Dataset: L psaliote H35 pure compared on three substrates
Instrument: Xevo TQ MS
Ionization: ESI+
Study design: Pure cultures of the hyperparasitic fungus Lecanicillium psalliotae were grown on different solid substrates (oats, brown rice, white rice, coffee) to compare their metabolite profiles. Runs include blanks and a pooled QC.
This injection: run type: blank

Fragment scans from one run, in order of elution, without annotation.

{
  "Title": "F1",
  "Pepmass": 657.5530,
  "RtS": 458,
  "ions": [[133.0822, 25.2], [165.0959, 26.0], [191.1811, 21.9], [192.0453, 31.7], [241.2266, 22.8], [255.0793, 29.3], [301.2144, 21.1], [310.2111, 30.9], [319.2190, 100.0], [320.2260, 28.5], [321.2503, 22.8], [337.2693, 24.4], [375.2496, 41.5], [376.2481, 18.7], [517.2812, 21.9], [619.4062, 37.4], [644.4381, 18.7], [655.5171, 43.1]]
}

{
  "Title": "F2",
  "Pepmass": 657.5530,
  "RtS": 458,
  "ions": [[101.0559, 46.2], [109.0999, 43.8], [252.1972, 37.5], [307.2761, 52.5], [317.2095, 41.3], [319.2237, 83.7], [320.2353, 33.5], [375.2451, 100.0], [376.2603, 38.8], [377.2563, 46.2], [549.3979, 58.7], [645.4388, 45.0], [655.4904, 38.8]]
}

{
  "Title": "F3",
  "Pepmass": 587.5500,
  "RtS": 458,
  "ions": [[62.0621, 1.3], [304.2654, 1.7], [306.2801, 100.0], [307.2826, 31.1], [308.2892, 4.5], [322.2752, 1.5], [324.2901, 21.5], [325.2940, 6.3], [326.2984, 1.8], [568.5048, 3.6], [569.5084, 1.1]]
}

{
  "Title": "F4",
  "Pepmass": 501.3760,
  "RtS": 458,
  "ions": [[102.1277, 1.0], [147.0683, 1.2], [265.0234, 1.1], [279.1450, 1.3], [281.0574, 5.2], [309.0943, 1.5], [310.0899, 1.1], [315.2336, 1.0], [327.9728, 1.0], [341.0186, 2.5], [342.0367, 1.3], [357.0817, 1.3], [375.1853, 2.3], [445.2837, 1.3], [484.4093, 1.9], [501.3754, 100.0]]
}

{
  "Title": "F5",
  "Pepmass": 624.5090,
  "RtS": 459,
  "ions": [[133.1013, 5.5], [138.0956, 5.4], [157.0858, 5.1], [277.2191, 10.6], [289.1184, 4.8], [304.2523, 4.8], [306.2711, 7.8], [308.2980, 8.9], [313.2707, 9.2], [326.3164, 5.5], [368.3079, 10.3], [377.4628, 5.1], [488.4483, 5.8], [511.2632, 9.9], [567.3167, 16.1], [569.5095, 22.2], [586.5173, 100.0], [587.4801, 7.9], [606.4127, 8.2], [607.4358, 8.2], [608.5649, 35.3], [609.5697, 4.8]]
}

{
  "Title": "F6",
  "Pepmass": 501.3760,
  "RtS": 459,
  "ions": [[149.0473, 1.6], [159.1200, 1.4], [174.1470, 1.6], [185.1335, 2.0], [217.0367, 1.6], [264.2640, 3.2], [281.0523, 6.9], [299.0685, 1.2], [331.3336, 1.2], [393.2950, 2.9], [415.0354, 1.9], [451.4242, 1.7], [458.2658, 2.3], [462.3570, 1.2], [463.2810, 1.2], [463.3797, 2.0], [501.3748, 100.0]]
}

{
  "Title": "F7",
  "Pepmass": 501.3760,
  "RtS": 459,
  "ions": [[147.0674, 1.5], [173.0885, 1.4], [175.1094, 1.2], [189.1629, 1.6], [281.0491, 4.9], [283.0417, 2.5], [327.9734, 1.3], [336.2835, 2.8], [347.1876, 1.9], [361.2775, 1.2], [389.2248, 2.2], [390.2257, 1.2], [416.0313, 1.0], [417.0356, 1.8], [427.2392, 2.9], [439.2553, 1.7], [447.3397, 1.0], [461.2457, 1.5], [492.0777, 1.6], [501.3755, 100.0]]
}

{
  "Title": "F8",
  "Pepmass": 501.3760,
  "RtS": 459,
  "ions": [[102.1336, 1.3], [105.0738, 1.6], [159.1213, 2.6], [197.0244, 2.0], [221.0836, 1.8], [259.0644, 1.2], [281.0450, 2.6], [281.0575, 6.9], [282.0626, 2.4], [306.2789, 1.3], [326.9723, 1.4], [375.1996, 1.2], [385.3953, 1.4], [389.2227, 1.5], [414.2137, 3.5], [415.0465, 2.2], [417.3070, 2.1], [458.1863, 1.2], [458.2354, 1.4], [460.3774, 3.0], [492.5043, 2.0], [501.3771, 100.0]]
}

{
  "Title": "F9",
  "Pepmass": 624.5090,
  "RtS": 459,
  "ions": [[112.1183, 13.4], [133.1048, 13.9], [262.2478, 12.6], [287.1595, 14.1], [289.1794, 20.8], [291.1921, 23.0], [330.1909, 17.8], [371.1393, 14.8], [385.3005, 41.5], [407.3845, 11.9], [418.3736, 12.6], [425.3690, 11.1], [463.4384, 11.1], [482.3998, 17.1], [491.4068, 11.1], [498.2383, 11.8], [565.6995, 31.9], [586.5102, 100.0], [586.5321, 72.5], [587.5267, 14.8], [606.5667, 19.3], [608.5422, 11.9]]
}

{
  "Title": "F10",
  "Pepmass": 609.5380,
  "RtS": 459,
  "ions": [[328.2603, 100.0]]
}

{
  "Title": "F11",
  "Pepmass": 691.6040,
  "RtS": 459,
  "ions": [[111.1119, 58.4], [117.0822, 31.7], [184.0683, 12.9], [189.0073, 100.0], [229.1479, 24.8], [255.1701, 20.8], [265.1542, 18.8], [295.2593, 15.8], [336.2169, 28.7], [359.2626, 46.5], [381.2984, 15.8], [395.2785, 17.8], [413.1965, 16.8], [435.2705, 31.7], [450.2814, 16.8], [505.3586, 14.8], [577.2433, 15.8], [619.4569, 15.8], [622.1793, 31.7], [647.2224, 31.7], [657.6288, 13.9], [691.6009, 41.2]]
}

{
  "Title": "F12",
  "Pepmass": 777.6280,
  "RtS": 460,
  "ions": [[175.1597, 21.3], [183.1478, 14.1], [192.1380, 19.0], [253.3099, 15.2], [264.2663, 17.1], [264.2775, 14.8], [281.0565, 79.1], [337.1889, 53.3], [341.0092, 22.8], [342.0220, 27.4], [372.2996, 24.3], [379.2761, 21.3], [412.2704, 16.0], [465.3725, 17.5], [497.3157, 20.5], [499.3201, 40.3], [521.3105, 100.0], [521.3489, 20.4], [680.5151, 30.4], [693.4583, 13.7], [735.5312, 15.2], [775.5873, 13.7]]
}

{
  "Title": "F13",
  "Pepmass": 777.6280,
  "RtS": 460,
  "ions": [[102.1309, 37.8], [111.1184, 18.5], [149.1013, 24.9], [184.0756, 24.9], [201.1722, 16.9], [215.1442, 19.3], [264.2384, 31.3], [264.2698, 77.9], [413.3157, 16.1], [424.5113, 26.5], [425.3032, 65.9], [497.3128, 77.1], [498.3091, 19.3], [521.3107, 100.0], [522.3102, 24.9], [523.3259, 20.9], [588.5732, 26.5], [599.5154, 31.3], [600.5753, 23.3], [610.3886, 17.7], [640.4826, 16.9], [742.5353, 49.0]]
}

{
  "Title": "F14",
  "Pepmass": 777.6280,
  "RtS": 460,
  "ions": [[135.1209, 15.7], [161.1279, 12.9], [184.0729, 100.0], [207.0337, 13.5], [337.2711, 14.1], [338.2876, 32.6], [352.1438, 12.4], [377.2135, 20.8], [435.2858, 29.8], [478.2906, 23.6], [491.3780, 30.9], [497.1350, 20.2], [497.2505, 16.9], [497.2945, 24.2], [521.2996, 95.3], [521.3234, 54.3], [521.5373, 32.1], [523.3019, 16.3], [523.4319, 15.7], [598.1244, 19.1], [618.5796, 25.3], [777.6218, 53.8]]
}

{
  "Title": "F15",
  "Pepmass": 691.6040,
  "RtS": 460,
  "ions": [[85.0659, 16.3], [184.0758, 28.2], [257.1015, 34.6], [294.2492, 23.1], [353.2384, 37.2], [354.2685, 24.4], [381.2947, 67.9], [381.4159, 38.5], [411.1816, 26.9], [493.3339, 100.0], [519.2847, 52.6], [521.1683, 16.7], [651.5027, 17.9], [653.5657, 17.9], [673.5215, 16.7]]
}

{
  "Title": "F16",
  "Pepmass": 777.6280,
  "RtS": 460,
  "ions": [[124.9961, 15.4], [173.1274, 28.2], [184.0728, 57.5], [227.1243, 16.1], [239.0877, 13.4], [252.2634, 21.5], [293.2120, 21.5], [308.2100, 24.8], [364.2573, 18.1], [383.3172, 14.8], [497.3149, 33.6], [498.3111, 27.2], [498.3606, 16.1], [521.3063, 100.0], [522.3020, 34.1], [563.4394, 17.5], [613.4754, 23.5], [615.4911, 32.9], [621.4863, 36.9], [735.5360, 13.4], [744.4419, 28.9], [749.6581, 13.4]]
}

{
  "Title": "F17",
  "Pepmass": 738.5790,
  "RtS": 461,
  "ions": [[105.0691, 3.9], [116.1060, 2.3], [131.0827, 2.4], [151.0430, 1.6], [175.1485, 5.2], [177.0581, 2.1], [187.1447, 4.1], [191.1798, 1.8], [213.0487, 2.7], [213.9823, 1.9], [233.0426, 2.2], [239.1893, 1.7], [264.2748, 3.0], [265.1812, 2.0], [319.2631, 2.6], [568.1613, 2.6], [597.4872, 100.0], [598.4700, 11.8], [598.4987, 20.4], [598.5211, 4.6], [599.4924, 11.6], [685.5670, 1.9]]
}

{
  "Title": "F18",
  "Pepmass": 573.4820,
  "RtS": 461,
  "ions": [[73.0283, 5.8], [95.0823, 6.7], [123.1124, 6.2], [157.0968, 6.2], [159.1148, 6.5], [161.1195, 7.1], [239.2344, 5.8], [243.0952, 11.6], [264.2629, 100.0], [264.2787, 28.1], [265.2672, 17.4], [265.2861, 6.1], [266.2639, 10.0], [284.2224, 7.0], [289.2475, 13.7], [317.2146, 56.2], [319.2621, 61.9], [328.3224, 6.7], [330.1278, 10.0], [461.5233, 12.5], [527.2123, 12.9], [530.2388, 8.7]]
}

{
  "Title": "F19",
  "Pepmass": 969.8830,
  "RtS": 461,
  "ions": [[155.0702, 31.1], [223.0518, 30.3], [247.2127, 22.0], [262.2266, 15.9], [313.2712, 54.6], [321.0271, 33.3], [353.2363, 100.0], [385.1710, 62.5], [385.1866, 21.5], [396.1845, 43.2], [396.4555, 22.7], [601.5179, 30.3], [603.3979, 21.2], [607.5541, 18.2], [671.4802, 28.8], [673.5012, 21.2], [688.4857, 42.8], [851.5867, 22.7], [904.7174, 16.7], [967.7430, 75.7], [968.2932, 23.5], [968.3785, 16.7]]
}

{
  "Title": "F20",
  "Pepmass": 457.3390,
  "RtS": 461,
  "ions": [[81.0166, 19.8], [149.0674, 30.2], [164.1329, 15.1], [189.1141, 16.3], [191.1108, 27.9], [195.1265, 31.4], [199.1586, 17.4], [203.1471, 36.1], [203.1740, 20.9], [253.1938, 58.2], [285.0954, 100.0], [289.0013, 40.7], [303.2686, 24.4], [308.1157, 17.3], [381.2997, 24.4], [388.1715, 15.1], [411.0502, 26.7], [411.1557, 23.3], [413.2666, 15.1], [415.2816, 24.4], [417.3224, 27.9], [439.2207, 25.6]]
}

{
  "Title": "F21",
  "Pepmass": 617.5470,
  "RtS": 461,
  "ions": [[93.0716, 43.7], [95.0826, 37.8], [119.0831, 46.6], [139.1113, 48.5], [163.1416, 36.9], [183.1366, 81.5], [184.1362, 44.7], [242.0289, 44.7], [243.2113, 60.2], [277.2086, 43.2], [279.2302, 91.2], [311.2546, 64.1], [337.2737, 73.7], [339.2836, 56.3], [341.3032, 88.3], [341.3150, 41.0], [459.3966, 38.8], [520.4366, 100.0], [525.4796, 63.1], [584.5037, 39.8], [599.4939, 43.7], [600.5136, 48.5]]
}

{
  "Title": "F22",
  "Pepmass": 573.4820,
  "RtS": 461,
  "ions": [[72.0914, 6.2], [82.0679, 4.0], [90.0653, 5.6], [133.0878, 4.2], [165.1688, 8.0], [237.0335, 19.0], [243.0706, 4.0], [246.2277, 5.4], [264.2645, 100.0], [265.2541, 7.3], [265.2741, 8.1], [266.2726, 7.0], [281.0976, 4.0], [292.1838, 3.8], [311.1173, 6.2], [313.2597, 5.4], [313.2917, 4.0], [317.2056, 42.1], [318.2061, 5.4], [319.2235, 6.0], [548.5753, 5.8], [573.4839, 46.6]]
}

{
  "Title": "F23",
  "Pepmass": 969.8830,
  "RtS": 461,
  "ions": [[123.0828, 40.8], [142.0359, 25.2], [145.0352, 40.8], [145.0740, 26.4], [164.1536, 20.4], [351.2075, 28.8], [353.2273, 53.2], [376.1854, 30.0], [385.1604, 100.0], [385.1783, 56.1], [575.5080, 27.6], [576.4170, 25.2], [608.5006, 54.0], [637.4761, 27.6], [672.4780, 21.6], [672.5092, 27.6], [674.5742, 21.6], [688.4865, 20.4], [689.4861, 39.6], [891.4482, 25.2], [968.1064, 21.6], [968.3799, 28.8]]
}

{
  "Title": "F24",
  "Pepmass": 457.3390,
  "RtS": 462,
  "ions": [[87.0425, 18.7], [159.1157, 11.9], [227.1417, 16.3], [230.0382, 10.7], [235.1288, 13.2], [275.1150, 100.0], [283.2498, 11.9], [285.0953, 25.8], [287.9526, 13.2], [294.6802, 34.6], [298.2543, 18.2], [303.2655, 13.8], [307.1024, 10.7], [334.1388, 13.2], [348.3056, 9.4], [363.1648, 13.2], [364.1751, 11.3], [385.1371, 10.1], [389.1783, 15.7], [400.2578, 9.4], [412.1448, 10.7], [416.2882, 23.3]]
}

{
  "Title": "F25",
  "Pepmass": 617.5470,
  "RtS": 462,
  "ions": [[95.0805, 29.9], [107.0846, 26.8], [113.0612, 26.8], [119.0884, 83.5], [131.0870, 32.2], [133.1054, 44.9], [149.1367, 30.7], [153.1299, 40.9], [183.1335, 48.8], [201.1682, 30.7], [212.1465, 58.3], [218.2035, 42.5], [251.2299, 51.2], [261.2275, 64.4], [263.2336, 75.6], [311.1999, 26.8], [325.2794, 30.7], [335.2558, 100.0], [340.3103, 26.8], [520.4125, 34.7], [599.5073, 44.2], [600.5047, 57.7]]
}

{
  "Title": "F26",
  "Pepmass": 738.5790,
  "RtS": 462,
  "ions": [[135.0429, 2.5], [159.1064, 2.0], [304.2645, 7.8], [309.2799, 2.0], [331.2553, 2.7], [351.2573, 2.0], [422.2719, 2.4], [457.3185, 2.6], [459.3169, 2.3], [467.3719, 2.7], [476.2697, 3.2], [551.5014, 10.9], [597.4835, 100.0], [598.4785, 25.9], [598.5052, 24.1], [599.4860, 19.3], [601.4440, 5.1], [634.1368, 2.3], [637.4785, 3.1], [723.6694, 2.3], [736.9619, 5.5], [738.5680, 3.0]]
}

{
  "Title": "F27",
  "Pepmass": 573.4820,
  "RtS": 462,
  "ions": [[67.0561, 7.7], [82.0758, 9.0], [123.1130, 8.6], [137.0935, 7.2], [145.0310, 8.1], [221.1582, 13.1], [247.2424, 38.9], [261.2229, 20.4], [264.2564, 86.1], [264.2726, 100.0], [265.2627, 7.7], [292.1226, 8.6], [317.2075, 39.8], [318.2100, 20.8], [318.2275, 12.7], [328.3215, 6.3], [381.1820, 6.3], [451.1752, 7.2], [463.3383, 14.5], [480.4314, 7.2], [483.4575, 10.0], [555.5161, 6.8]]
}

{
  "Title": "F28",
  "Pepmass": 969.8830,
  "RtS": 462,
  "ions": [[227.1317, 24.3], [267.1716, 15.3], [321.2450, 40.5], [353.2356, 68.5], [353.3865, 31.5], [385.1617, 19.2], [385.1818, 74.4], [467.3528, 18.0], [591.3802, 14.4], [597.4737, 18.9], [608.5063, 34.2], [609.5065, 74.8], [617.5057, 24.3], [655.4695, 27.9], [673.5019, 100.0], [687.4741, 39.9], [687.5037, 28.4], [688.4709, 34.0], [688.5131, 26.8], [771.4390, 18.0], [959.4789, 70.3], [967.7132, 21.6]]
}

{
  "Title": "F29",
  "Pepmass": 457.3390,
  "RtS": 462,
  "ions": [[73.0265, 23.6], [133.0858, 50.0], [145.0429, 63.8], [175.0681, 49.8], [217.1518, 36.2], [222.9200, 100.0], [237.1727, 36.2], [243.1898, 25.9], [251.0436, 62.1], [285.8968, 69.0], [295.0033, 29.3], [301.1697, 27.6], [307.1075, 32.8], [311.1089, 36.2], [326.1362, 24.1], [330.1387, 62.1], [363.1779, 31.0], [410.3461, 27.4], [416.2913, 36.2], [416.7774, 32.8], [453.2996, 38.0]]
}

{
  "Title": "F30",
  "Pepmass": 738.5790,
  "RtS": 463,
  "ions": [[89.0590, 3.2], [119.0800, 1.8], [119.0912, 1.9], [163.0377, 2.7], [177.0435, 2.4], [177.0551, 1.8], [191.0362, 3.7], [216.0594, 3.6], [246.2323, 1.7], [263.2413, 7.7], [297.0794, 5.0], [302.2090, 2.1], [337.2827, 4.3], [367.2096, 1.8], [513.3117, 1.9], [597.0220, 2.8], [597.4868, 100.0], [597.6089, 3.2], [598.4505, 4.8], [598.4922, 36.8], [599.4942, 14.0], [633.1433, 3.5]]
}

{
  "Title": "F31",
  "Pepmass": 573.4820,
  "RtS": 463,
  "ions": [[107.0866, 3.7], [149.1310, 3.2], [161.1346, 7.7], [173.0833, 2.8], [177.1311, 6.1], [239.1416, 3.5], [249.1095, 2.9], [263.2453, 3.2], [264.2706, 100.0], [265.0699, 3.6], [265.2673, 8.6], [266.2773, 2.8], [273.1689, 4.0], [313.2756, 7.5], [314.3288, 3.9], [317.2021, 21.9], [317.2150, 10.8], [317.2455, 3.5], [408.8074, 4.3], [479.4153, 5.3], [519.5417, 3.1], [527.2192, 3.2]]
}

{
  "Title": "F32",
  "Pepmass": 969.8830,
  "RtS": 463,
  "ions": [[277.2122, 61.9], [293.2239, 25.0], [298.2042, 36.9], [335.2431, 26.2], [354.2270, 30.9], [385.1789, 34.5], [392.2625, 28.6], [431.3009, 29.8], [583.4045, 53.6], [608.4687, 25.0], [608.5005, 96.4], [611.4618, 50.0], [639.5046, 40.5], [641.4514, 32.1], [656.4421, 25.0], [673.5182, 100.0], [674.4633, 34.5], [675.5121, 29.8], [687.4507, 35.7], [687.4930, 49.9], [869.7155, 32.1], [953.6644, 27.4]]
}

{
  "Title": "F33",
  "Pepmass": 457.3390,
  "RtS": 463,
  "ions": [[228.0382, 31.3], [277.2214, 27.1], [285.1252, 37.5], [313.0105, 100.0], [331.1982, 45.8], [334.1374, 37.5], [363.1685, 33.3], [383.1809, 29.2], [385.1609, 37.5], [396.2118, 27.1], [399.3539, 29.2], [401.9772, 35.4], [405.2314, 33.3], [405.2855, 91.7], [411.1543, 37.5], [412.1698, 26.9], [416.0285, 35.4], [416.2210, 64.6], [421.3298, 54.2], [442.3448, 33.3], [443.3805, 37.5], [451.7282, 47.9]]
}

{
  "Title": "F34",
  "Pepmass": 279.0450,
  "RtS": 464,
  "ions": [[95.0885, 5.1], [117.0723, 7.6], [173.1301, 5.1], [195.1268, 4.4], [201.0490, 100.0], [202.0492, 15.2], [265.1041, 5.7]]
}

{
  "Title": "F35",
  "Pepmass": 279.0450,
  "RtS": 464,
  "ions": [[121.1022, 8.0], [145.1033, 7.0], [187.1437, 4.5], [201.0461, 100.0], [202.0472, 7.8], [219.0556, 7.1], [263.2176, 4.5], [276.2245, 4.7]]
}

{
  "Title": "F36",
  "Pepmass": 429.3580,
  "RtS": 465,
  "ions": [[134.1015, 18.1], [155.0737, 32.2], [163.1148, 86.7], [165.0843, 100.0], [165.0937, 34.3], [166.1161, 65.4], [173.0798, 21.1], [175.1161, 83.5], [177.1298, 37.2], [182.9393, 20.1], [189.1336, 43.2], [201.1279, 42.2], [205.1195, 98.6], [219.1439, 39.2], [260.2363, 44.3], [275.2029, 20.1], [276.1992, 19.1], [289.2138, 52.3], [311.2883, 25.1], [369.3469, 30.2], [401.3428, 25.1], [411.3882, 59.3]]
}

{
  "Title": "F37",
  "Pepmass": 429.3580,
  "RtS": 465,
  "ions": [[98.1050, 11.0], [137.0984, 22.0], [149.1013, 10.7], [163.1111, 37.8], [163.1424, 9.6], [165.0899, 100.0], [166.0991, 10.7], [177.1070, 31.2], [177.1198, 8.5], [184.9945, 11.0], [191.1029, 16.5], [203.1451, 8.2], [205.1225, 30.2], [255.2045, 17.2], [278.2878, 11.3], [290.2067, 9.3], [331.1065, 8.2], [359.2809, 63.6], [371.3016, 9.3], [411.3628, 12.4], [415.0310, 12.8], [429.3558, 68.8]]
}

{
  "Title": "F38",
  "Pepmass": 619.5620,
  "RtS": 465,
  "ions": [[70.9761, 58.9], [81.0711, 75.5], [105.0673, 80.4], [119.0865, 53.0], [121.1024, 44.2], [148.1140, 35.1], [151.1133, 37.4], [173.1326, 56.6], [263.2006, 43.0], [279.2222, 42.1], [282.2799, 58.9], [294.0479, 45.3], [323.2974, 36.2], [328.4024, 53.2], [335.2540, 39.6], [341.3127, 51.0], [392.2447, 56.6], [422.3868, 83.8], [437.2219, 39.6], [507.1387, 36.2], [604.5502, 56.6], [619.5538, 100.0]]
}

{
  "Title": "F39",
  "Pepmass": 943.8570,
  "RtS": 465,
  "ions": [[177.1728, 25.0], [309.2045, 22.4], [349.2416, 26.3], [353.2291, 62.5], [363.8142, 22.4], [485.3260, 25.0], [535.3900, 23.7], [573.4576, 27.6], [574.4857, 47.4], [612.4718, 38.2], [613.4916, 38.2], [613.5149, 27.7], [614.4807, 31.6], [629.4911, 44.7], [637.4683, 75.0], [647.5099, 100.0], [648.4898, 25.0], [690.5676, 26.3], [725.5359, 92.1], [805.2552, 50.0], [877.7325, 36.9], [908.7509, 23.7]]
}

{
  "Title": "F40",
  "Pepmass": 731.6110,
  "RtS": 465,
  "ions": [[98.9845, 39.9], [193.0998, 29.3], [235.2086, 39.0], [273.2035, 48.8], [335.2322, 20.5], [351.2442, 100.0], [377.0312, 19.4], [382.3089, 21.9], [385.2999, 19.5], [475.2735, 19.5], [526.2008, 45.1], [532.3201, 34.2], [572.5665, 29.3], [605.3709, 19.5], [633.4872, 45.1], [641.4410, 35.4], [672.5071, 40.3], [673.5215, 42.7], [681.6364, 20.7], [691.4943, 48.8], [697.4803, 19.5], [712.4832, 23.2]]
}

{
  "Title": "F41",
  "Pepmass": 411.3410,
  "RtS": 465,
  "ions": [[107.0533, 29.2], [107.0859, 50.0], [119.0908, 27.1], [121.0988, 30.6], [139.0995, 39.6], [159.1098, 45.8], [169.0501, 100.0], [175.1154, 37.5], [201.1655, 66.7], [212.1485, 33.3], [259.1690, 58.3], [326.9581, 31.3], [328.3063, 31.3], [340.3008, 50.0], [354.1835, 52.1], [382.2141, 29.2], [383.3663, 45.8], [393.3051, 37.5], [394.3832, 33.3], [399.0162, 29.2]]
}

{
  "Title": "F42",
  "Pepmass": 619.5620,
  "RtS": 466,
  "ions": [[95.0902, 42.4], [100.0813, 50.9], [108.0931, 61.7], [123.1248, 52.0], [153.1290, 40.0], [217.8732, 59.4], [218.2018, 81.2], [233.1201, 37.6], [234.1953, 46.0], [238.1709, 63.0], [261.2164, 74.4], [262.2222, 46.0], [279.2318, 100.0], [324.2657, 48.5], [337.2898, 37.6], [338.3018, 40.2], [339.2291, 54.5], [341.3024, 71.3], [414.3426, 46.0], [578.3843, 36.4], [578.4460, 36.4], [601.5070, 41.8]]
}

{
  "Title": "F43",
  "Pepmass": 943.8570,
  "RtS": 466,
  "ions": [[125.0933, 45.3], [149.1277, 41.3], [276.2268, 41.5], [309.2280, 75.5], [331.1940, 37.7], [332.2278, 41.5], [337.2707, 50.9], [340.2924, 39.6], [342.0753, 39.6], [354.2338, 47.2], [470.1312, 37.7], [521.3055, 35.9], [629.4347, 69.8], [629.4752, 41.5], [687.4585, 73.6], [793.6472, 75.5], [795.6492, 83.0], [861.6086, 100.0], [862.6110, 60.4], [903.4850, 37.7], [912.6574, 45.3], [916.2978, 37.7]]
}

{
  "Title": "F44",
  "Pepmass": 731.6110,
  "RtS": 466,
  "ions": [[179.1014, 27.4], [203.1814, 41.7], [233.1572, 48.9], [243.8207, 30.2], [260.2501, 25.9], [311.2971, 28.8], [351.2446, 100.0], [351.2604, 46.9], [352.2339, 47.5], [383.2574, 28.8], [449.2933, 37.4], [453.1693, 30.0], [453.1829, 43.7], [455.3163, 30.2], [519.4375, 61.9], [527.4918, 60.5], [628.2702, 30.2], [660.4579, 34.6], [671.5181, 57.1], [671.5433, 98.3], [672.5306, 38.9], [731.6025, 75.2]]
}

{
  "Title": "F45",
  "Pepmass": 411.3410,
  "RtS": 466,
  "ions": [[109.1013, 57.1], [138.1011, 33.3], [152.9811, 33.3], [175.1075, 57.1], [176.1195, 95.2], [187.0052, 85.7], [201.1656, 100.0], [203.1464, 92.9], [233.2093, 42.9], [266.9970, 35.2], [267.0914, 33.3], [275.2737, 59.5], [323.1434, 42.9], [326.9501, 38.1], [326.9706, 54.8], [327.3098, 40.5], [328.2517, 95.2], [341.2983, 31.0], [361.6648, 31.0], [364.1566, 30.8], [373.1120, 59.5]]
}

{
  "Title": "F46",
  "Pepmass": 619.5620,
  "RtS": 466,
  "ions": [[94.0763, 56.6], [99.0847, 35.7], [115.0803, 45.3], [123.1202, 29.2], [132.0898, 29.2], [135.1236, 37.7], [147.1214, 77.3], [153.1297, 37.7], [166.1709, 34.9], [220.2235, 34.0], [245.2328, 34.0], [252.2440, 41.5], [279.2401, 42.4], [327.1907, 29.2], [336.2536, 100.0], [338.2985, 31.1], [343.2925, 47.2], [365.2278, 44.3], [366.2319, 31.1], [389.3016, 30.2], [573.2574, 37.7], [617.5231, 33.0]]
}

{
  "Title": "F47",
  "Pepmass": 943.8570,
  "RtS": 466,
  "ions": [[173.1356, 21.8], [183.8676, 28.8], [185.1566, 44.5], [261.2103, 18.3], [313.2542, 26.2], [354.2252, 27.1], [376.2509, 17.5], [389.2483, 18.3], [405.2892, 26.2], [457.3292, 16.6], [492.3740, 20.1], [579.4220, 30.6], [597.4940, 27.1], [613.4849, 16.6], [614.4897, 23.6], [617.4955, 17.5], [623.3218, 19.2], [647.5015, 27.1], [648.5010, 34.0], [655.4753, 16.6], [687.4758, 100.0], [941.7520, 17.5]]
}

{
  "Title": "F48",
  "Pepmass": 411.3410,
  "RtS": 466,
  "ions": [[81.0734, 22.7], [105.0728, 33.3], [110.1010, 21.2], [113.0947, 24.2], [119.0828, 24.2], [133.1004, 22.7], [157.1080, 36.4], [159.1220, 37.9], [163.1577, 22.7], [207.0709, 22.5], [211.1489, 22.4], [261.1895, 24.2], [271.2364, 54.6], [323.0645, 97.0], [329.3054, 25.8], [331.0835, 24.2], [393.3481, 100.0], [394.3675, 56.1], [399.0107, 28.8]]
}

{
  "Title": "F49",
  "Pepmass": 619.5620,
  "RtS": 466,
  "ions": [[95.0834, 48.0], [130.0779, 49.3], [142.1039, 45.2], [143.0861, 43.8], [147.1200, 100.0], [150.1341, 63.0], [184.0706, 39.7], [187.1523, 87.7], [197.1348, 68.5], [205.1674, 53.4], [263.2208, 43.8], [264.2755, 64.4], [280.2351, 39.7], [313.1694, 39.7], [317.2457, 68.5], [341.3051, 85.0], [408.3008, 42.5], [432.3701, 41.1], [523.2560, 54.8], [541.2676, 74.0], [601.5133, 43.8], [604.5765, 41.1]]
}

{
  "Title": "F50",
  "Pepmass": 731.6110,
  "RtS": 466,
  "ions": [[129.0770, 36.2], [250.2053, 46.6], [283.2678, 36.2], [289.1304, 29.0], [333.2324, 29.3], [346.1286, 27.6], [351.2398, 39.7], [367.1995, 27.6], [405.3303, 31.0], [450.2886, 51.7], [469.0627, 34.5], [470.2979, 25.9], [474.3625, 25.9], [525.1993, 29.3], [557.4545, 36.2], [571.2252, 48.3], [591.4923, 75.9], [648.4985, 32.8], [654.4763, 32.8], [668.5185, 41.4], [671.5117, 81.0], [672.5168, 100.0]]
}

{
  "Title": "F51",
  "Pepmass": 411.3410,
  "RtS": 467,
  "ions": [[173.1289, 27.1], [182.0644, 41.7], [187.0073, 100.0], [191.1829, 47.9], [201.0148, 39.6], [211.1462, 27.1], [226.8745, 47.9], [258.2205, 35.4], [268.2472, 32.9], [270.2219, 29.1], [310.2648, 37.5], [326.9665, 60.4], [367.1357, 43.7], [392.3016, 35.4], [396.2492, 52.1]]
}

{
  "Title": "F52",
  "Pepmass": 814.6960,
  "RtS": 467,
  "ions": [[82.8915, 20.7], [83.0484, 7.4], [121.1003, 6.3], [151.1501, 10.8], [235.0046, 7.0], [285.2678, 8.2], [339.2919, 100.0], [340.2857, 7.1], [340.3020, 13.0], [341.3044, 8.4], [355.0544, 7.8], [397.9487, 8.8], [400.9842, 17.8], [403.4615, 8.2], [407.1165, 7.6], [410.0689, 7.4], [411.1513, 7.2], [519.3578, 6.5], [573.2109, 9.8], [603.5352, 52.9], [604.5469, 15.3], [700.5165, 9.6]]
}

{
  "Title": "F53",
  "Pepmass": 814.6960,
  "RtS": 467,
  "ions": [[109.1000, 4.0], [121.0981, 4.7], [149.1306, 4.3], [155.0717, 4.0], [265.1436, 6.6], [265.2457, 6.3], [270.8078, 6.3], [281.0505, 4.2], [313.2811, 5.1], [339.2939, 100.0], [340.2960, 11.4], [389.2330, 6.2], [406.2720, 5.8], [603.5180, 36.2], [603.5442, 15.6], [604.5386, 11.4], [625.4471, 3.8], [636.6197, 13.8], [641.4434, 7.4], [667.1812, 3.5], [689.4518, 3.5], [756.5109, 3.9]]
}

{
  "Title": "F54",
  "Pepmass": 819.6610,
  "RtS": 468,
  "ions": [[67.0546, 17.5], [178.1149, 25.1], [187.1522, 52.5], [279.2278, 16.7], [311.0536, 16.0], [353.2875, 25.9], [401.3434, 22.8], [447.3246, 16.0], [471.3344, 19.0], [509.3405, 25.1], [519.3391, 22.1], [519.3989, 18.3], [524.3377, 21.3], [537.3089, 100.0], [538.3206, 26.5], [538.3712, 16.0], [596.8273, 57.1], [617.5203, 26.6], [685.5017, 71.6], [720.5417, 21.3], [801.6689, 17.5], [819.6629, 17.6]]
}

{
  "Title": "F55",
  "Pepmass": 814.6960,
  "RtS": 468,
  "ions": [[95.0889, 6.6], [184.0753, 18.6], [262.2612, 4.0], [279.2294, 6.6], [306.2835, 4.2], [339.2885, 100.0], [340.2914, 21.0], [340.3081, 4.8], [341.2978, 3.8], [515.3220, 5.1], [516.3399, 5.3], [530.3839, 3.9], [575.4983, 5.7], [603.5248, 45.4], [603.5727, 3.9], [604.5302, 9.0], [604.5504, 20.3], [606.5436, 6.7], [636.5931, 10.3], [666.8495, 6.2], [772.5219, 7.8], [779.5522, 7.1]]
}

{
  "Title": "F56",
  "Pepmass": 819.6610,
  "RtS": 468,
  "ions": [[133.0983, 6.6], [193.0427, 26.1], [227.0543, 7.7], [242.8573, 7.3], [337.2324, 8.0], [338.2805, 12.9], [354.1711, 16.7], [431.3263, 7.3], [463.3858, 7.7], [495.3999, 15.7], [507.3745, 38.0], [517.3517, 14.3], [537.3122, 100.0], [589.4595, 9.8], [635.4557, 7.7], [635.5474, 7.3], [636.4615, 10.8], [638.4963, 7.0], [643.5312, 17.1], [674.5937, 16.0], [717.4521, 7.0], [773.4298, 8.4]]
}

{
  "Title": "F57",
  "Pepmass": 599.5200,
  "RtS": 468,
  "ions": [[109.0934, 14.3], [133.0925, 36.9], [153.1290, 31.4], [187.1577, 13.6], [219.2044, 13.5], [254.2493, 16.4], [262.2221, 15.7], [263.2320, 13.0], [292.2856, 17.1], [364.2668, 20.5], [365.1222, 14.3], [379.1345, 23.2], [409.1353, 19.1], [503.4564, 54.7], [508.4591, 16.4], [515.4747, 18.4], [544.3454, 17.8], [557.3903, 13.0], [557.4521, 28.7], [558.2543, 13.7], [563.4868, 15.0], [599.5148, 100.0]]
}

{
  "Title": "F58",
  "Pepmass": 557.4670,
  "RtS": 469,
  "ions": [[69.0678, 31.6], [93.0696, 69.5], [95.0847, 36.2], [151.1077, 33.3], [179.0201, 56.5], [201.8620, 100.0], [209.2180, 31.9], [280.2461, 34.8], [287.7817, 34.8], [296.0698, 36.2], [330.2899, 43.5], [390.2195, 36.2], [396.2058, 43.5], [409.4170, 40.6], [412.1644, 53.6], [438.1565, 30.4], [444.9019, 52.1], [504.3104, 31.9], [546.0599, 58.0], [549.2751, 34.8], [550.3283, 36.2]]
}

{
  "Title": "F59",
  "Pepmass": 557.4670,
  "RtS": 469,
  "ions": [[86.0929, 20.0], [102.1264, 26.7], [123.1160, 53.3], [166.2090, 37.3], [171.1151, 41.3], [184.1224, 30.7], [220.0756, 50.7], [259.2480, 36.0], [261.2217, 24.0], [262.2559, 94.7], [276.1059, 18.7], [301.2045, 46.7], [385.1406, 22.7], [457.1967, 100.0], [485.4406, 19.9], [501.3355, 22.7], [501.4388, 29.3], [514.3854, 18.7], [515.4454, 18.7], [540.4674, 40.0], [543.3704, 32.0], [543.4891, 24.0]]
}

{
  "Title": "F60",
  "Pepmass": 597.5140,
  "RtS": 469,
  "ions": [[77.0373, 16.1], [93.0711, 39.4], [108.0845, 15.9], [133.1027, 65.8], [147.1153, 28.2], [201.1625, 30.2], [227.1845, 13.4], [243.0579, 14.1], [243.2142, 30.2], [261.2196, 13.4], [299.2502, 18.1], [317.2098, 100.0], [319.2686, 34.2], [403.2737, 14.1], [461.4246, 18.8], [466.4421, 13.4], [525.4606, 19.5], [541.3830, 23.6], [541.4163, 16.1], [542.3938, 25.5], [558.4818, 14.1], [597.5060, 27.0]]
}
